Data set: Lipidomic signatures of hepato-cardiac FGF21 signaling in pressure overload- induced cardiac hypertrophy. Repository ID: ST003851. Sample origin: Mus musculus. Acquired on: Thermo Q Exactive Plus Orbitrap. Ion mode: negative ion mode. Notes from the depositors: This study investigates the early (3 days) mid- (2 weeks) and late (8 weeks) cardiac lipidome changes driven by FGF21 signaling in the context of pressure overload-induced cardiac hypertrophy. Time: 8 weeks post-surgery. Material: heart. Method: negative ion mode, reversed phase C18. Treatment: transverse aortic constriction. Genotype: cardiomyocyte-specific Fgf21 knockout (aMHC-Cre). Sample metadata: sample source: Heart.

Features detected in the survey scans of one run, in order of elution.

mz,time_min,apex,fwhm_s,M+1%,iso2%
492.346,3.02,3.1e5,4,24,-
176.858,3.02,7.1e4,4,-,-
207.878,3.09,1.7e5,111,-,-
854.520,3.09,1.0e5,10,64,-
210.848,3.09,6.2e4,5,-,-
839.488,3.10,4.3e5,4,54,18
161.893,3.15,3.2e5,16,-,-
303.866,3.15,6.5e4,20,-,-
210.848,3.16,7.9e4,8,-,-
184.889,3.19,3.5e5,5,-,-
815.488,3.19,3.2e5,5,58,-
247.892,3.19,1.8e5,87,-,-
511.277,3.20,9.9e4,3,-,-
176.858,3.20,8.0e4,16,-,-
245.816,3.24,7.9e4,163,-,-
366.807,3.24,7.4e4,32,-,-
218.877,3.25,1.3e5,11,-,-
425.307,3.28,1.1e5,4,-,-
866.556,3.29,2.4e5,9,49,12
218.877,3.30,1.2e5,9,-,-
205.877,3.30,1.1e5,145,-,-
206.972,3.31,1.2e5,44,-,-
864.541,3.31,1.2e5,4,53,-
222.874,3.31,6.4e4,33,-,-
882.551,3.32,3.1e5,9,54,16
209.880,3.32,7.5e4,111,-,-
176.858,3.34,7.6e4,5,-,-
791.488,3.35,2.8e5,5,50,-
834.551,3.37,9.3e4,9,53,-
265.011,3.37,7.6e4,9,-,-
624.425,3.38,3.3e5,6,32,-
841.504,3.38,1.1e5,5,38,-
192.855,3.38,9.3e4,99,-,-
965.429,3.38,6.9e4,3,-,-
818.557,3.38,6.8e4,7,47,-
650.441,3.39,9.2e4,6,55,-
210.848,3.42,8.0e4,12,-,-
767.488,3.44,2.0e5,5,58,-
794.499,3.45,1.5e5,9,58,-
778.504,3.45,1.4e5,4,35,-
187.888,3.46,4.2e5,13,-,-
218.877,3.46,1.1e5,6,-,-
776.488,3.46,8.5e4,4,49,-
176.858,3.50,8.9e4,15,-,-
161.893,3.53,3.3e5,22,-,-
180.858,3.53,2.4e5,176,-,-
804.520,3.53,1.0e5,10,48,-
210.848,3.53,9.9e4,8,-,-
337.856,3.53,7.6e4,44,-,-
182.861,3.55,9.4e4,156,-,-
802.504,3.56,7.4e4,7,34,-
602.447,3.57,8.7e4,4,-,-
633.438,3.60,7.9e4,4,-,-
399.185,3.62,3.3e5,4,-,-
458.145,3.62,1.3e5,3,-,-
459.144,3.62,1.3e5,4,-,-
325.181,3.62,1.2e5,35,37,-
725.642,3.62,7.8e4,51,50,-
615.102,3.62,6.4e4,3,-,-
383.190,3.63,4.2e5,4,-,-
859.588,3.63,3.1e5,6,48,21
461.145,3.63,1.9e5,4,-,-
178.858,3.63,1.8e5,49,-,-
746.614,3.63,1.3e5,59,-,-
236.841,3.63,1.2e5,95,-,-
455.146,3.63,1.0e5,3,-,-
457.144,3.63,8.6e4,3,-,-
511.277,3.63,8.4e4,3,-,-
209.822,3.63,7.8e4,14,-,-
341.004,3.63,7.7e4,17,-,-
920.427,3.63,6.7e4,5,-,-
242.828,3.63,6.2e4,89,-,-
158.081,3.65,3.4e5,35,-,-
173.881,3.65,1.2e5,63,-,-
209.849,3.65,9.0e4,174,-,-
839.619,3.65,8.6e4,7,49,-
206.850,3.65,8.3e4,110,-,-
249.826,3.65,6.6e4,20,-,-
214.851,3.65,6.6e4,45,-,-
793.503,3.65,6.0e4,5,-,-
806.535,3.66,7.6e4,4,-,-
855.503,3.66,7.3e4,3,-,-
365.025,3.66,6.3e4,49,-,-
604.462,3.67,2.1e5,4,37,-
244.829,3.67,7.3e4,170,-,-
203.877,3.67,7.0e4,169,-,-
870.530,3.68,2.2e5,6,53,19
176.858,3.69,7.4e4,4,-,-
182.986,3.69,6.3e4,36,-,-
164.894,3.73,3.7e5,175,-,-
218.877,3.74,1.4e5,14,-,-
243.815,3.74,7.1e4,71,-,-
210.848,3.74,6.8e4,5,-,-
176.858,3.76,7.6e4,6,-,-
174.860,3.77,1.7e5,172,-,-
778.504,3.77,1.4e5,11,42,-
762.509,3.77,9.3e4,6,49,-
206.878,3.77,7.5e4,98,-,-
161.893,3.78,3.5e5,5,-,-
247.824,3.78,1.3e5,109,-,-
224.871,3.78,6.4e4,27,-,-
184.889,3.79,3.9e5,36,-,-
332.856,3.83,2.2e5,175,-,-
638.441,3.83,8.5e4,5,-,-
217.878,3.85,4.1e5,7,-,-
867.519,3.85,3.8e5,5,60,18
335.857,3.85,2.8e5,174,-,-
216.853,3.85,2.7e5,50,-,-
212.849,3.85,1.4e5,176,-,-
179.859,3.85,1.2e5,160,-,-
662.464,3.85,9.8e4,4,-,-
843.519,3.87,3.4e5,5,51,16
782.477,3.87,2.0e5,6,54,15
218.877,3.87,1.4e5,9,-,-
210.848,3.87,9.1e4,46,-,-
819.519,3.89,4.2e5,5,55,14
176.858,3.89,6.6e4,7,-,-
304.866,3.91,1.3e5,110,-,-
905.519,3.91,6.5e4,5,66,-
346.178,3.92,7.4e4,3,-,-
300.866,3.94,6.2e4,57,-,-
158.081,3.96,3.0e5,11,-,-
767.488,3.96,7.8e4,7,-,-
764.467,3.96,6.6e4,5,59,-
217.878,3.97,4.3e5,30,-,-
880.514,3.97,3.9e5,7,-,-
302.865,3.97,9.4e4,109,-,-
298.867,3.97,8.6e4,111,-,-
176.858,3.98,7.8e4,8,-,-
218.877,4.00,1.3e5,10,-,-
334.856,4.03,3.9e5,113,-,-
333.857,4.06,3.9e5,112,-,-
161.893,4.06,3.8e5,40,-,-
823.534,4.06,1.0e5,6,-,-
330.858,4.07,3.1e5,112,-,-
204.878,4.07,1.2e5,135,-,-
182.856,4.07,8.7e4,148,-,-
830.499,4.07,7.6e4,9,83,-
248.826,4.09,4.2e5,175,-,-
241.825,4.09,8.8e4,165,-,-
894.588,4.11,1.3e5,6,61,-
218.877,4.11,1.2e5,3,-,-
338.858,4.12,2.5e5,113,12,-
910.583,4.12,2.0e5,12,47,-
881.519,4.13,3.0e5,5,56,15
201.879,4.13,1.0e5,110,-,-
176.858,4.13,7.7e4,4,-,-
218.877,4.14,1.2e5,4,-,-
855.503,4.14,1.1e5,5,-,-
869.535,4.15,1.4e5,5,58,-
793.503,4.16,1.2e5,4,34,-
817.504,4.18,1.7e5,5,63,-
856.514,4.19,1.4e5,8,-,-
178.858,4.20,1.3e5,6,-,-
986.523,4.20,8.6e4,4,41,-
1021.476,4.20,7.9e4,5,60,-
447.028,4.20,6.7e4,58,-,-
889.536,4.21,9.4e4,10,58,-
795.519,4.22,2.0e5,5,41,-
758.477,4.22,1.1e5,8,58,-
821.591,4.23,9.5e4,5,50,-
772.514,4.23,8.7e4,10,-,-
717.472,4.26,1.0e5,6,61,-
242.816,4.28,6.1e4,113,-,-
176.858,4.29,6.4e4,13,-,-
178.858,4.30,1.5e5,20,-,-
806.536,4.32,1.9e5,7,54,-
218.877,4.33,1.3e5,21,-,-
804.519,4.33,1.2e5,7,55,-
761.546,4.33,1.1e5,6,38,-
832.515,4.33,8.5e4,7,52,-
846.530,4.35,1.2e5,7,-,-
652.457,4.36,3.1e5,7,31,-
218.129,4.39,6.4e4,50,-,-
359.846,4.41,1.0e5,30,-,-
212.997,4.41,8.3e4,31,-,-
1071.491,4.41,7.5e4,5,66,-
183.855,4.41,6.9e4,46,-,-
326.188,4.43,2.0e5,59,-,-
860.546,4.43,1.7e5,6,55,-
933.423,4.43,1.6e5,5,66,-
301.866,4.43,9.0e4,174,-,-
884.419,4.43,8.6e4,4,66,-
938.593,4.43,8.3e4,5,-,-
215.845,4.43,8.2e4,31,-,-
220.984,4.43,6.9e4,33,-,-
1036.539,4.43,6.9e4,5,89,-
932.424,4.43,6.0e4,5,-,-
176.858,4.44,7.7e4,5,-,-
547.021,4.44,6.6e4,35,-,-
939.552,4.44,6.3e4,7,-,-
228.905,4.45,8.7e4,25,-,-
180.988,4.45,8.2e4,51,-,-
212.910,4.46,1.5e5,54,-,-
509.024,4.48,6.0e4,6,-,-
325.181,4.49,1.2e5,66,-,-
365.024,4.50,6.1e4,10,-,-
834.530,4.51,1.4e5,6,59,-
874.562,4.54,3.1e5,7,52,14
409.312,4.54,1.5e5,5,-,-
971.460,4.55,7.3e4,5,-,-
795.519,4.56,1.3e5,6,62,-
839.520,4.56,7.1e4,10,-,-
745.504,4.56,6.4e4,6,-,-
762.509,4.57,9.3e4,14,-,-
743.488,4.59,1.6e5,7,53,-
176.858,4.59,6.6e4,23,-,-
164.894,4.61,3.3e5,7,-,-
856.551,4.63,1.7e5,7,53,-
821.535,4.63,1.1e5,6,-,-
841.536,4.63,6.6e4,4,-,-
722.499,4.63,6.6e4,7,-,-
973.475,4.63,6.3e4,5,-,-
938.524,4.64,6.9e4,5,-,-
245.004,4.64,6.2e4,28,-,-
323.014,4.66,9.4e4,17,-,-
230.988,4.67,7.3e4,11,-,-
358.848,4.67,6.0e4,29,-,-
907.535,4.68,2.8e5,7,53,18
431.016,4.68,6.4e4,15,-,-
685.530,4.68,6.0e4,6,-,-
158.081,4.70,3.6e5,47,-,-
772.494,4.70,1.8e5,7,54,-
1047.491,4.70,6.7e4,4,-,-
276.991,4.70,6.1e4,21,-,-
283.001,4.71,1.1e5,42,-,-
804.499,4.71,8.6e4,6,49,-
230.988,4.71,7.0e4,8,-,-
820.514,4.71,6.2e4,6,-,-
839.620,4.72,1.5e5,17,-,-
749.545,4.72,1.5e5,5,-,-
858.566,4.72,9.0e4,11,-,-
838.517,4.72,7.8e4,10,-,-
860.546,4.74,2.9e5,6,58,15
815.562,4.74,8.4e4,17,-,-
778.504,4.75,8.8e4,5,-,-
262.995,4.75,7.7e4,20,-,-
342.855,4.76,1.1e5,17,-,-
962.523,4.76,8.6e4,10,-,-
194.988,4.76,6.3e4,55,-,-
806.498,4.78,1.3e5,8,59,-
341.858,4.78,8.1e4,19,-,-
997.476,4.79,1.1e5,12,64,-
788.525,4.79,1.0e5,13,-,-
786.509,4.80,2.1e5,6,56,-
178.858,4.80,1.2e5,8,-,-
731.488,4.80,9.2e4,5,-,-
996.476,4.80,7.4e4,9,-,-
963.526,4.80,6.7e4,11,-,-
908.582,4.83,2.2e5,6,60,-
794.535,4.83,6.2e4,6,-,-
308.998,4.84,6.1e4,28,-,-
748.514,4.85,1.2e5,9,32,-
916.573,4.85,9.0e4,4,54,-
860.591,4.86,2.9e5,22,30,-
832.514,4.86,2.3e5,8,-,-
862.561,4.86,7.4e4,4,-,-
293.180,4.86,6.5e4,6,-,-
298.996,4.86,6.1e4,23,-,-
763.604,4.87,8.5e4,16,-,-
163.912,4.87,7.8e4,26,-,-
511.040,4.87,6.5e4,34,-,-
742.633,4.87,6.2e4,16,-,-
279.171,4.89,9.1e4,69,-,-
245.004,4.89,6.5e4,6,-,-
812.546,4.89,6.3e4,4,-,-
236.930,4.90,1.7e5,66,-,-
232.929,4.90,7.5e4,15,-,-
154.991,4.90,7.2e4,46,-,-
451.039,4.90,7.2e4,78,-,-
287.012,4.90,7.0e4,4,-,-
253.119,4.90,6.6e4,15,-,-
200.939,4.91,2.5e5,66,-,-
154.973,4.91,9.2e4,16,-,-
230.988,4.91,8.6e4,10,-,-
235.108,4.91,8.5e4,13,-,-
177.888,4.91,8.2e4,51,-,-
371.015,4.91,6.9e4,56,-,-
235.930,4.91,6.8e4,20,-,-
369.036,4.91,6.5e4,31,-,-
615.046,4.91,6.4e4,35,-,-
736.493,4.94,4.2e5,6,49,-
828.519,4.94,3.9e5,6,46,-
988.538,4.94,3.7e5,11,-,-
891.551,4.94,3.1e5,12,-,-
892.555,4.94,2.9e5,8,-,-
746.615,4.94,2.1e5,15,-,-
942.548,4.94,2.0e5,12,55,-
218.877,4.94,1.6e5,26,-,-
763.512,4.94,1.3e5,6,-,-
465.018,4.94,8.2e4,88,-,-
258.007,4.94,7.6e4,12,-,-
557.062,4.94,6.6e4,6,-,-
693.037,4.94,6.5e4,20,-,-
158.892,4.95,4.2e5,204,-,-
864.532,4.95,3.2e5,9,48,36
206.942,4.95,2.6e5,50,-,-
790.503,4.95,1.8e5,6,44,-
726.645,4.95,1.3e5,12,-,-
234.929,4.95,1.3e5,14,-,-
175.888,4.95,1.2e5,19,-,-
333.018,4.95,8.5e4,30,-,-
463.039,4.95,7.6e4,6,-,-
487.021,4.95,7.5e4,80,-,-
152.996,4.95,7.4e4,74,-,-
525.056,4.95,7.0e4,17,-,-
397.012,4.95,6.8e4,8,-,-
455.014,4.95,6.7e4,37,-,-
269.002,4.95,6.4e4,8,-,-
1023.491,4.97,2.9e5,15,72,32
1022.492,4.97,2.1e5,12,-,-
429.037,4.97,9.9e4,17,-,-
229.009,4.97,8.2e4,76,-,-
163.888,4.97,8.2e4,13,-,-
368.999,4.97,8.1e4,11,-,-
701.584,4.97,7.7e4,17,-,-
627.028,4.97,7.7e4,14,-,-
665.044,4.97,7.4e4,24,-,-
203.940,4.98,2.9e5,70,-,-
989.541,4.98,2.3e5,11,55,-
230.931,4.98,1.1e5,23,-,-
212.997,4.98,9.5e4,9,-,-
507.028,4.98,8.0e4,11,-,-
547.059,4.98,7.3e4,7,-,-
449.024,4.98,7.2e4,44,-,-
303.007,4.98,6.7e4,46,-,-
655.040,4.98,6.6e4,11,-,-
559.021,4.98,6.6e4,24,-,-
397.031,4.98,6.4e4,25,-,-
287.032,4.98,6.2e4,16,-,-
405.018,4.99,1.3e5,12,-,-
860.419,4.99,1.2e5,3,-,-
415.021,4.99,1.0e5,15,-,-
305.023,4.99,9.6e4,84,-,-
474.286,4.99,9.3e4,10,-,-
351.009,4.99,9.2e4,59,-,-
337.030,4.99,8.9e4,57,-,-
403.022,4.99,8.1e4,22,-,-
459.028,4.99,7.1e4,9,-,-
909.422,5.01,1.5e5,6,55,-
291.007,5.01,9.6e4,61,-,-
162.998,5.01,8.4e4,16,-,-
575.053,5.01,8.2e4,30,-,-
483.045,5.01,7.4e4,35,-,-
207.004,5.01,6.3e4,56,-,-
549.037,5.01,6.0e4,11,-,-
180.889,5.01,6.0e4,15,-,-
807.538,5.02,7.9e4,12,-,-
238.932,5.02,6.9e4,37,-,-
365.025,5.02,6.2e4,11,-,-
222.999,5.03,8.4e4,72,-,-
219.004,5.03,6.0e4,52,-,-
206.988,5.03,6.0e4,26,-,-
172.097,5.04,3.8e5,154,13,-
909.551,5.04,1.0e5,8,58,-
166.086,5.04,7.5e4,16,-,-
200.997,5.05,8.6e4,77,-,-
161.888,5.05,7.2e4,16,-,-
417.017,5.05,6.4e4,16,-,-
342.855,5.08,1.3e5,14,-,-
806.535,5.08,1.1e5,14,-,-
158.081,5.09,4.3e5,18,-,-
719.487,5.09,1.4e5,11,46,-
341.858,5.09,9.3e4,13,-,-
226.909,5.09,8.6e4,7,-,-
840.622,5.09,8.5e4,46,-,-
176.997,5.09,6.5e4,13,-,-
194.988,5.09,6.2e4,16,-,-
199.850,5.11,2.2e5,10,-,-
228.905,5.11,8.9e4,11,-,-
338.858,5.11,7.4e4,14,-,-
245.895,5.12,2.1e5,8,-,-
201.858,5.12,1.8e5,12,-,-
244.897,5.12,1.5e5,7,-,-
183.916,5.12,9.6e4,8,-,-
359.846,5.12,7.8e4,10,-,-
816.519,5.12,7.5e4,10,-,-
389.006,5.12,6.6e4,21,-,-
333.018,5.12,6.1e4,16,-,-
242.906,5.13,4.1e5,10,-,-
334.855,5.13,1.5e5,12,-,-
258.901,5.13,1.3e5,14,-,-
219.113,5.13,1.2e5,76,-,-
216.853,5.13,9.5e4,7,-,-
818.513,5.13,7.8e4,4,66,-
198.903,5.13,6.9e4,4,-,-
182.918,5.13,6.3e4,8,-,-
319.002,5.13,6.2e4,50,-,-
789.529,5.15,1.1e5,7,-,-
828.519,5.15,1.1e5,7,57,-
243.906,5.15,8.5e4,11,-,-
853.535,5.15,8.4e4,4,-,-
815.562,5.15,7.8e4,16,56,-
227.907,5.15,6.7e4,8,-,-
845.598,5.15,6.6e4,8,-,-
765.577,5.16,1.7e5,7,52,-
242.823,5.16,1.5e5,12,-,-
878.593,5.16,1.1e5,6,62,-
330.857,5.16,1.1e5,13,-,-
895.535,5.16,9.4e4,4,50,-
